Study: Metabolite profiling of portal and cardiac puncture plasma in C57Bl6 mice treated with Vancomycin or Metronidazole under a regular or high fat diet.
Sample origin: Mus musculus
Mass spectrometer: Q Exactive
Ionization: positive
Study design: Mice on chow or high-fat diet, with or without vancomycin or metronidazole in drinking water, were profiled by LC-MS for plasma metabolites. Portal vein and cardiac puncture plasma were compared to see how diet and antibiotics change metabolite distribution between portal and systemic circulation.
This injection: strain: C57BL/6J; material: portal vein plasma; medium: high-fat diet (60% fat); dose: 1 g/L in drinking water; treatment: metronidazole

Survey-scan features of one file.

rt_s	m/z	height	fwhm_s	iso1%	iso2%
366	300.197	2.8e6	3	18	4
366	432.277	1.3e6	5	22	-
366	202.052	7.4e5	4	10	-
366	171.148	4.9e5	69	-	-
366	544.378	5.6e5	7	-	-
366	578.400	4.3e5	7	-	-
367	430.227	4.3e5	3	26	-
367	112.050	2.6e6	3	4	-
367	228.096	6.4e5	5	12	-
367	578.734	3.6e5	6	-	-
367	455.185	1.7e6	3	20	4
367	254.210	1.5e6	3	18	-
367	102.127	7.3e5	28	-	-
367	118.086	6.2e5	3	6	-
367	628.323	5.6e5	4	34	7
367	274.089	2.6e5	3	-	-
368	223.106	1.9e6	4	-	-
368	124.086	4.6e5	27	-	-
368	517.302	2.7e5	5	-	-
368	173.106	4.3e5	3	-	-
368	173.077	3.1e5	5	-	-
368	525.031	4.4e5	6	-	-
368	245.088	2.5e5	3	-	-
369	516.298	1.0e6	7	-	-
369	276.197	3.0e5	3	22	-
369	224.110	2.4e5	4	-	-
370	203.052	7.2e5	1	-	-
370	199.062	6.7e5	1	-	-
370	342.137	6.6e5	2	-	-
370	364.118	5.3e5	1	-	-
370	162.075	3.3e5	2	-	-
370	221.044	3.3e5	2	-	-
370	264.078	3.1e5	2	18	-
370	137.045	2.5e5	1	-	-
370	612.421	2.3e5	4	-	-
370	104.061	3.6e5	1	-	-
370	124.075	3.1e5	3	-	-
370	274.181	1.5e6	3	15	-
371	232.062	1.2e6	3	-	-
371	365.103	7.3e5	2	-	-
371	680.670	2.3e5	1	-	-
371	150.057	3.3e6	4	5	5
371	354.135	6.3e5	2	-	-
371	101.070	5.1e5	17	-	-
371	86.059	7.2e5	3	-	-
371	79.023	6.2e5	2	-	-
371	75.099	3.5e5	27	-	-
371	505.683	3.5e5	1	-	-
371	77.037	5.6e5	2	-	-
371	91.053	4.3e5	1	-	-
372	103.053	2.5e6	1	-	-
372	343.121	1.5e6	3	-	-
372	248.073	5.4e5	2	-	-
372	474.203	1.6e6	2	-	-
372	369.381	8.5e5	1	-	-
372	204.086	1.1e6	2	-	-
372	77.037	9.2e5	3	-	-
373	159.930	1.5e6	1	-	-
373	408.185	6.5e5	2	-	-
373	78.045	1.4e6	3	-	-
374	91.053	1.5e6	2	-	-
374	144.080	2.7e6	2	-	-
374	282.061	2.3e6	2	-	-
374	77.037	2.1e6	2	-	-
374	208.042	1.7e6	3	-	-
374	533.158	7.8e5	2	-	-
375	417.128	3.3e6	5	-	-
375	118.064	3.1e6	3	-	-
375	123.060	2.2e6	1	-	-
375	159.930	2.4e6	3	-	-
375	639.734	2.1e6	2	-	-
375	107.048	9.6e5	3	-	-
375	131.059	7.1e5	1	-	-
375	127.019	1.2e6	4	-	-
375	77.037	7.7e5	2	-	-
376	454.075	3.4e6	3	-	-
376	194.036	1.7e6	3	-	-
377	265.080	2.0e6	4	-	-
377	581.085	1.3e6	2	-	-
377	127.021	2.3e6	3	-	-
377	706.097	1.3e6	2	-	-
377	167.047	2.8e6	3	-	-
377	108.011	2.7e6	3	-	-
377	211.062	1.6e6	3	-	-
377	523.045	1.5e6	2	-	-
377	144.981	1.1e6	9	-	-
377	158.026	8.3e5	20	-	-
377	333.124	6.9e5	2	-	-
378	626.075	2.9e6	3	-	-
378	273.017	8.9e5	3	-	-
378	773.069	8.8e5	3	-	-
378	503.058	7.6e5	2	-	-
378	378.044	6.1e5	1	-	-
378	540.041	3.0e5	3	-	-
378	526.290	2.9e6	3	31	-
378	376.049	2.6e6	2	-	-
378	398.030	1.8e6	3	-	-
378	130.158	8.8e5	5	-	-
378	628.072	6.3e5	2	-	-
378	252.033	4.3e5	1	-	-
